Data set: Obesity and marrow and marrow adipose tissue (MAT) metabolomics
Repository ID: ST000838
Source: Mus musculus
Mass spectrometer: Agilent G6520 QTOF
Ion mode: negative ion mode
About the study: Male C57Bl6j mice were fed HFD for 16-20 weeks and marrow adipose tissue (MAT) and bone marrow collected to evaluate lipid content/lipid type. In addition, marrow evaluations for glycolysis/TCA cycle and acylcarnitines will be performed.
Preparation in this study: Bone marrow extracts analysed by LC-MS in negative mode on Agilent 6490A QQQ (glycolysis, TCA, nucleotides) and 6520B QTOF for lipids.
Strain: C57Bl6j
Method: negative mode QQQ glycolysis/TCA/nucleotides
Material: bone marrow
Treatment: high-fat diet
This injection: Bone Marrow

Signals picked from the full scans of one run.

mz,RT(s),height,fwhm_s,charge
145.098,716,1.2e4,40,-
333.061,721,7.4e3,15,1
211.971,723,1.3e4,23,-
571.133,724,8.2e3,17,-
236.016,725,7.5e3,23,-
154.012,726,2.8e4,22,-
331.018,727,1.6e4,14,-
189.989,727,1.3e4,24,-
309.033,729,1.8e4,16,1
345.029,730,1.9e4,17,1
114.020,730,7.5e3,17,-
500.051,730,7.3e3,14,1
132.031,731,3.6e5,18,1
287.051,731,9.1e4,15,1
301.066,731,6.3e4,18,1
303.026,731,2.3e4,14,-
339.022,731,1.9e4,18,-
325.007,731,1.1e4,16,1
516.025,731,8.8e3,15,1
323.048,732,2.7e4,16,1
115.004,732,1.8e4,18,-
346.990,732,1.7e4,18,1
362.970,733,6.7e3,16,1
317.041,734,1.9e4,19,1
361.003,735,2.0e4,19,-
376.981,737,7.9e3,17,1
169.986,737,7.4e3,20,-
390.135,743,7.3e3,24,-
225.987,745,1.2e4,21,1
250.031,745,7.0e3,21,-
337.064,746,3.2e4,12,1
204.005,746,2.2e4,18,1
359.046,746,1.7e4,12,1
544.056,746,1.0e4,11,1
146.046,747,5.1e5,15,1
315.082,747,7.6e4,12,1
128.036,747,5.1e4,16,-
168.028,747,5.1e4,19,1
102.056,747,4.4e4,15,1
331.056,747,4.3e4,11,1
353.038,747,4.0e4,13,1
375.020,747,3.5e4,13,1
566.037,747,7.5e3,12,1
390.994,748,2.3e4,13,1
369.012,748,1.5e4,12,1
560.029,748,1.0e4,11,1
582.011,748,9.5e3,10,1
432.979,748,8.6e3,15,1
184.002,749,2.1e4,17,1
448.953,749,9.0e3,15,1
266.005,750,8.3e3,20,1
241.961,752,1.4e4,19,1
160.062,768,2.0e4,10,1
204.914,776,7.4e3,96,-
523.078,785,1.2e4,12,1
561.034,785,7.1e3,12,1
621.336,785,6.6e3,12,1
428.028,786,2.6e4,12,1
487.101,786,1.6e4,12,1
525.065,786,1.0e4,12,1
437.076,787,9.2e3,41,1
418.069,789,1.3e4,52,-
419.066,790,5.0e4,54,1
110.899,811,6.6e3,121,-
220.888,828,1.3e4,104,-
294.822,828,6.4e3,99,-
108.902,834,8.3e3,120,-
59.014,839,1.2e4,172,-
156.991,839,8.7e3,144,-
236.862,853,1.2e4,80,1
429.060,863,1.1e4,12,1
122.985,873,7.3e3,18,-
168.044,875,5.0e4,22,1
242.081,876,3.2e4,24,1
218.036,877,8.5e3,23,1
344.034,887,9.8e4,34,1
381.990,887,1.5e4,37,1
306.079,888,5.7e5,29,1
689.075,888,1.1e4,25,1
366.016,888,1.1e4,34,-
419.960,888,1.1e4,39,-
328.060,889,3.5e4,36,1
417.967,889,1.5e4,40,-
272.090,889,1.1e4,29,1
445.056,890,4.5e4,13,1
651.119,890,2.0e4,22,-
401.993,890,1.1e4,43,-
673.101,890,8.5e3,23,1
403.983,890,8.1e3,40,1
635.146,891,7.5e3,24,1
483.011,892,7.8e3,13,1
283.265,910,1.6e4,516,-
640.142,932,7.5e3,9,1
485.053,933,7.1e3,17,1
222.015,935,8.8e3,23,-
303.014,936,2.5e4,16,1
78.959,936,2.3e4,19,-
660.964,936,7.3e3,13,1
460.007,937,1.8e4,12,1
444.033,937,8.3e3,13,-
140.012,938,2.3e5,18,-
318.988,938,5.7e4,16,1
281.032,938,2.9e4,13,1
497.963,938,1.7e4,13,1
481.989,938,1.5e4,13,1
197.971,938,9.0e3,26,-
237.989,939,7.7e3,26,1
213.945,940,1.1e4,26,-
824.383,952,1.3e4,10,1
255.234,973,2.0e4,519,-
124.008,988,4.6e4,3,-
356.034,991,1.1e4,17,-
318.078,992,7.4e4,16,1
340.059,994,6.6e3,16,1
248.974,1000,6.9e4,194,-
188.057,1006,2.3e4,7,1
174.041,1014,2.3e5,10,1
130.051,1014,3.2e4,10,1
161.046,1014,1.1e4,13,-
147.030,1022,4.5e4,7,1
129.020,1022,1.3e4,7,-
135.030,1023,1.3e4,10,1
117.019,1028,1.3e4,18,-
701.991,1031,7.6e3,15,1
644.032,1032,5.9e4,14,1
613.142,1032,2.1e4,10,1
666.015,1032,7.0e3,14,1
717.965,1032,6.7e3,15,1
606.077,1033,2.6e5,13,1
628.058,1033,3.5e4,14,1
302.534,1034,9.9e3,13,2
71.014,1039,1.2e4,15,-
133.014,1040,2.5e5,16,1
115.004,1040,6.1e4,18,1
275.023,1040,3.3e4,12,-
629.135,1040,2.0e4,9,1
137.028,1040,1.1e4,16,-
274.026,1041,7.5e3,14,-
565.050,1045,1.3e5,9,1
300.050,1045,1.2e4,8,1
535.039,1045,9.0e3,8,1
603.006,1046,2.9e4,9,1
587.032,1046,1.7e4,9,-
530.071,1046,7.1e3,9,1
784.153,1050,1.4e4,10,1
357.091,1052,1.8e4,11,1
588.076,1052,1.2e4,8,1
618.088,1055,1.9e4,9,1
290.035,1057,1.2e4,8,1
321.051,1064,1.7e4,13,1
275.090,1066,1.0e4,9,1
382.102,1068,1.6e4,14,1
326.965,1068,9.4e3,5,1
171.007,1069,8.3e4,11,1
343.022,1069,1.5e4,7,-
306.932,1069,6.6e3,12,-
300.050,1071,1.1e4,10,1
268.976,1072,7.9e3,9,1
243.028,1072,7.3e3,16,1
265.044,1073,6.7e3,9,-
134.916,1075,7.0e3,19,-
229.011,1076,3.3e4,9,1
289.034,1076,9.7e3,9,1
326.979,1076,8.5e3,8,1
96.964,1076,6.7e3,14,-
232.887,1077,8.8e3,12,-
174.939,1077,7.4e3,12,1
252.916,1077,7.1e3,12,-
216.911,1078,1.1e4,12,-
356.992,1080,1.2e4,12,1
420.998,1082,5.7e4,6,1
259.023,1082,3.8e4,9,1
110.986,1082,1.1e4,6,-
458.955,1083,8.8e3,6,1
442.982,1083,6.9e3,6,-
401.008,1084,1.3e4,8,1
583.062,1084,9.9e3,6,1
493.029,1084,8.1e3,7,1
323.031,1085,3.4e5,8,1
647.069,1085,4.4e4,6,1
360.987,1085,1.1e4,8,1
396.963,1086,9.6e3,8,-
380.989,1086,9.3e3,8,-
685.025,1086,8.9e3,7,1
345.013,1086,7.7e3,8,-
382.990,1086,6.7e3,9,-
646.085,1087,1.4e4,7,-
670.094,1087,9.3e3,4,-
322.046,1091,1.4e5,9,-
395.979,1091,8.2e3,8,-
645.099,1091,7.4e3,7,-
380.005,1091,7.4e3,8,-
669.110,1094,1.1e4,8,-
384.014,1099,1.6e4,15,1
404.017,1099,1.4e4,17,1
421.987,1099,7.5e3,17,-
731.078,1100,1.9e4,12,1
419.990,1100,1.5e4,17,-
368.040,1100,1.1e4,16,1
670.097,1100,8.5e3,11,-
715.104,1101,1.5e4,12,1
361.076,1101,1.1e4,14,-
346.058,1102,5.1e5,14,1
693.122,1102,1.0e5,11,1
406.018,1102,9.3e3,16,1
424.035,1103,1.8e4,13,1
958.212,1105,1.4e4,9,1
996.169,1105,8.2e3,10,1
980.193,1105,6.4e3,10,1
611.148,1106,4.3e5,10,1
305.070,1106,5.4e4,10,2
306.076,1106,1.8e4,21,-
649.104,1107,3.9e4,11,1
633.130,1107,3.1e4,11,1
588.078,1109,1.3e4,9,1
671.087,1109,9.4e3,14,1
322.046,1117,1.4e5,8,1
395.979,1117,9.4e3,8,1
380.005,1117,9.0e3,9,1
645.099,1117,8.6e3,6,1
360.002,1117,6.8e3,8,1
172.959,1127,7.3e3,26,-
864.868,1129,1.3e4,13,2
232.925,1129,9.9e3,20,-
856.882,1130,1.1e4,13,2
362.052,1131,2.0e4,10,1
845.891,1132,9.0e4,14,2
563.591,1132,1.2e4,13,3
825.916,1143,1.2e4,13,3
991.700,1144,2.0e4,14,1
991.500,1144,2.0e4,15,1
826.083,1144,1.7e4,14,3
991.901,1144,1.6e4,14,-
992.101,1144,1.0e4,14,-
991.300,1145,1.4e4,14,1
352.862,1149,7.5e3,45,-
450.840,1158,8.3e3,42,-
232.904,1160,2.3e4,45,-
174.947,1162,2.0e4,49,-
330.881,1167,1.6e4,40,-
96.970,1167,8.6e3,44,-
216.929,1168,2.8e4,42,-
234.912,1168,8.9e3,50,1
198.918,1170,1.3e4,41,-
314.901,1171,1.6e4,33,-
236.904,1173,1.6e4,35,-
334.880,1173,1.5e4,31,1
254.914,1173,1.4e4,36,-
194.947,1174,2.5e4,34,-
414.847,1174,1.4e4,25,-
176.937,1175,3.7e4,34,-
128.035,1178,1.4e4,145,1
482.011,1179,1.6e4,7,-
362.053,1180,3.4e5,7,1
379.052,1180,3.2e4,8,2
497.986,1180,1.3e4,6,1
261.073,1180,6.4e3,8,1
725.112,1181,3.7e4,6,1
558.067,1181,8.9e3,61,1
440.030,1181,7.7e3,7,1
445.018,1182,7.3e4,11,1
732.083,1182,1.1e4,7,-
467.001,1182,1.0e4,14,1
748.059,1182,1.0e4,5,1
482.976,1182,9.4e3,13,-
1073.158,1182,6.4e3,6,1
710.101,1183,9.4e4,6,1
504.984,1183,8.3e3,11,1
1058.149,1184,1.4e4,6,1
271.058,1185,1.8e4,9,1
347.042,1186,8.5e5,11,1
289.069,1186,2.4e4,9,1
637.117,1186,1.3e4,7,1
1081.099,1186,1.0e4,7,1
695.090,1187,3.2e5,7,1
1043.138,1187,3.8e4,7,1
425.019,1187,2.2e4,10,1
1065.119,1187,1.1e4,8,1
717.072,1188,2.7e4,9,1
733.046,1188,2.4e4,8,1
407.004,1188,1.1e4,10,1
384.997,1189,2.3e4,12,-
369.023,1189,2.0e4,11,1
405.000,1190,7.8e3,11,1
579.029,1201,1.8e4,8,1
232.925,1207,1.5e4,32,-
286.913,1207,8.6e3,32,-
191.020,1228,2.7e5,10,1
197.040,1228,1.1e4,10,-
111.009,1229,2.9e4,10,1
294.994,1229,9.9e3,12,1
173.009,1237,1.5e4,9,1
628.072,1237,1.2e4,9,1
129.020,1238,2.1e4,9,1
629.060,1247,1.0e4,7,1
325.540,1250,8.7e3,11,2
652.090,1251,3.2e4,12,1
628.073,1252,2.6e4,9,1
651.099,1255,6.4e4,10,-
325.044,1255,1.0e4,9,-
673.082,1255,9.6e3,9,-
689.056,1255,8.4e3,9,-
363.036,1257,1.3e4,9,1
667.095,1286,9.7e3,10,-
426.024,1292,6.7e4,9,1
347.044,1301,6.8e3,8,-
208.935,1309,7.7e3,24,-
286.913,1312,1.1e4,98,-
232.925,1314,1.9e4,120,-
462.069,1320,2.0e4,9,1
489.571,1345,8.9e3,11,2
478.553,1348,8.6e3,10,2
478.059,1351,9.1e3,12,-
172.958,1617,1.2e4,164,-
248.973,1634,4.6e4,31,1
